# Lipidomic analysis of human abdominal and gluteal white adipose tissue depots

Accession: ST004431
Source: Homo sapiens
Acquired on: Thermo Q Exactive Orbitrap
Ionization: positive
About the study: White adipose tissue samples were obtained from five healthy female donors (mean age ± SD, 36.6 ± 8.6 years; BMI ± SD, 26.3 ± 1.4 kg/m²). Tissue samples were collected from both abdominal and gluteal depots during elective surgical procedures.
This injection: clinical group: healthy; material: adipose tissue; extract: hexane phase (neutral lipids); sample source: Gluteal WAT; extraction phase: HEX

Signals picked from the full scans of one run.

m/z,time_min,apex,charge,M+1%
313.367,31.50,1.4e5,-,-
308.280,31.50,1.3e5,-,-
619.354,31.50,8.8e4,-,-
344.867,31.54,2.0e5,-,-
373.296,31.54,8.5e4,-,-
507.861,31.63,1.0e5,-,-
576.508,31.68,8.4e4,-,-
655.573,31.68,8.0e4,-,-
261.222,31.68,7.7e4,-,-
282.280,31.68,7.7e4,-,-
352.898,31.72,1.2e6,-,-
553.462,31.72,1.2e5,-,-
343.132,31.72,9.1e4,-,-
546.833,31.76,4.5e5,-,-
381.226,31.76,1.1e5,-,-
556.945,31.76,9.8e4,-,-
305.173,31.76,7.7e4,-,-
426.219,31.81,9.2e4,-,-
285.299,31.81,9.0e4,-,-
779.661,31.81,8.3e4,-,-
672.779,31.85,1.4e5,-,-
742.764,31.85,1.1e5,-,-
895.718,31.85,1.0e5,-,-
582.511,31.85,8.1e4,-,-
685.438,31.90,2.6e5,-,-
488.957,31.90,1.4e5,-,-
448.352,31.90,9.9e4,-,-
557.865,31.90,9.4e4,-,-
642.533,31.90,9.2e4,-,-
301.901,31.90,9.1e4,-,-
548.830,31.94,2.8e5,-,-
271.116,31.94,8.4e4,-,-
571.462,31.99,1.3e5,-,-
628.500,31.99,1.2e5,-,-
363.312,31.99,1.0e5,-,-
480.842,32.03,3.2e5,-,-
469.331,32.03,2.6e5,-,-
818.783,32.03,2.0e5,-,-
752.793,32.03,1.7e5,-,-
521.383,32.07,2.9e5,-,-
750.796,32.07,2.5e5,-,-
385.155,32.07,1.8e5,-,-
455.315,32.07,1.6e5,-,-
820.780,32.07,1.3e5,-,-
665.462,32.07,7.6e4,-,-
616.817,32.12,2.3e5,-,-
391.108,32.12,2.0e5,-,-
421.890,32.12,1.1e5,-,-
497.426,32.12,9.3e4,-,-
261.222,32.16,9.3e4,-,-
923.743,32.21,9.4e4,-,-
260.950,32.21,8.8e4,-,-
312.226,32.21,8.3e4,-,-
263.082,32.21,7.6e4,-,-
424.364,32.25,3.8e5,-,-
430.244,32.25,2.0e5,-,-
429.845,32.25,9.3e4,-,-
269.175,32.25,8.4e4,-,-
354.895,32.30,4.1e5,-,-
429.262,32.30,2.0e5,-,-
478.845,32.34,4.7e5,-,-
631.811,32.34,1.2e5,-,-
954.758,32.34,1.1e5,-,-
557.447,32.34,9.0e4,-,-
738.663,32.34,8.8e4,-,-
420.969,32.34,8.3e4,-,-
416.355,32.34,8.3e4,-,-
393.300,32.38,8.7e5,1,26
441.299,32.38,7.6e5,-,-
891.786,32.38,2.6e5,-,-
888.767,32.38,2.2e5,-,-
569.435,32.38,2.1e5,1,48
267.173,32.38,1.9e5,-,-
862.751,32.38,1.8e5,-,-
916.797,32.38,1.7e5,1,66
904.757,32.38,1.6e5,-,-
886.768,32.38,1.4e5,-,-
919.817,32.38,1.2e5,-,-
894.808,32.38,1.0e5,-,-
853.803,32.38,9.5e4,-,-
619.354,32.38,9.5e4,-,-
614.568,32.38,8.1e4,-,-
507.861,32.43,9.9e4,-,-
294.215,32.43,7.8e4,-,-
505.865,32.47,2.9e5,-,-
573.852,32.47,2.6e5,-,-
385.236,32.47,1.7e5,-,-
522.386,32.47,9.5e4,-,-
575.849,32.47,9.5e4,-,-
429.241,32.52,7.3e5,-,-
437.876,32.52,3.5e5,-,-
641.840,32.52,2.4e5,-,-
709.827,32.52,2.0e5,-,-
777.815,32.52,1.6e5,-,-
845.802,32.52,1.4e5,-,-
343.132,32.52,1.4e5,-,-
337.236,32.52,1.2e5,-,-
326.379,32.56,1.5e6,-,-
488.874,32.56,1.4e6,-,-
556.862,32.56,1.2e6,1,8
692.837,32.56,8.6e5,1,13
259.133,32.56,5.7e5,-,-
422.883,32.56,5.3e5,-,-
490.871,32.56,4.1e5,-,-
332.332,32.56,3.5e5,-,-
343.296,32.56,3.4e5,-,-
626.846,32.56,3.3e5,-,-
340.358,32.56,2.8e5,-,-
349.061,32.56,2.7e5,-,-
762.822,32.56,2.6e5,-,-
311.930,32.56,2.5e5,-,-
348.991,32.56,2.3e5,-,-
350.988,32.56,2.1e5,-,-
342.374,32.56,1.8e5,-,-
479.263,32.56,1.7e5,-,-
425.136,32.56,1.3e5,-,-
624.849,32.61,1.1e6,-,-
447.905,32.61,9.8e5,-,-
515.893,32.61,8.7e5,-,-
270.978,32.61,8.5e5,-,-
760.824,32.61,8.1e5,-,-
583.881,32.61,7.4e5,-,-
379.917,32.61,7.2e5,-,-
423.200,32.61,7.0e5,1,23
451.232,32.61,6.4e5,1,23
651.869,32.61,5.9e5,-,-
719.856,32.61,5.8e5,-,-
828.812,32.61,5.7e5,-,-
299.111,32.61,5.5e5,-,-
896.800,32.61,5.0e5,-,-
787.843,32.61,4.9e5,-,-
855.830,32.61,4.4e5,-,-
964.786,32.61,4.2e5,-,-
365.106,32.61,3.8e5,-,-
365.278,32.61,3.5e5,-,-
923.817,32.61,3.1e5,-,-
1032.774,32.61,2.7e5,-,-
991.805,32.61,2.5e5,-,-
417.347,32.61,2.4e5,-,-
294.241,32.61,2.2e5,-,-
304.155,32.61,2.0e5,-,-
1100.761,32.61,1.9e5,-,-
830.810,32.61,1.8e5,-,-
651.337,32.61,1.6e5,-,-
457.276,32.61,1.3e5,-,-
271.189,32.61,1.3e5,-,-
289.179,32.61,1.0e5,-,-
319.225,32.61,1.0e5,-,-
623.306,32.61,9.9e4,-,-
1110.791,32.65,1.4e6,-,-
736.859,32.65,1.2e6,-,-
446.889,32.65,1.2e6,-,-
804.847,32.65,1.1e6,-,-
872.834,32.65,1.1e6,-,-
256.963,32.65,1.0e6,-,-
378.901,32.65,8.9e5,-,-
514.877,32.65,8.6e5,-,-
1178.779,32.65,8.2e5,-,-
668.872,32.65,7.1e5,-,-
273.168,32.65,6.9e5,-,-
582.864,32.65,6.8e5,-,-
460.926,32.65,6.3e5,-,-
650.852,32.65,5.9e5,-,-
528.914,32.65,5.3e5,-,-
718.840,32.65,4.8e5,-,-
351.100,32.65,4.3e5,1,23
596.901,32.65,4.2e5,-,-
786.827,32.65,4.0e5,-,-
474.941,32.65,3.8e5,-,-
664.888,32.65,3.6e5,-,-
880.823,32.65,3.5e5,-,-
854.815,32.65,3.5e5,-,-
542.929,32.65,3.4e5,-,-
392.938,32.65,3.2e5,-,-
732.875,32.65,3.0e5,-,-
610.917,32.65,2.9e5,-,-
406.954,32.65,2.6e5,-,-
800.864,32.65,2.6e5,-,-
922.802,32.65,2.5e5,-,-
257.137,32.65,1.9e5,-,-
261.111,32.65,1.7e5,-,-
317.116,32.65,1.6e5,-,-
261.132,32.65,1.3e5,-,-
315.179,32.65,1.2e5,-,-
331.210,32.65,1.2e5,-,-
436.872,32.70,1.4e6,-,-
368.884,32.70,1.4e6,-,-
504.860,32.70,1.1e6,-,-
572.847,32.70,8.5e5,-,-
640.835,32.70,7.0e5,-,-
708.822,32.70,5.3e5,-,-
776.810,32.70,5.1e5,-,-
844.797,32.70,4.1e5,-,-
912.784,32.70,3.4e5,-,-
980.771,32.70,2.7e5,-,-
399.179,32.70,2.3e5,-,-
1048.760,32.70,2.1e5,-,-
807.824,32.70,1.7e5,-,-
544.896,32.70,1.6e5,-,-
1116.746,32.70,1.1e5,-,-
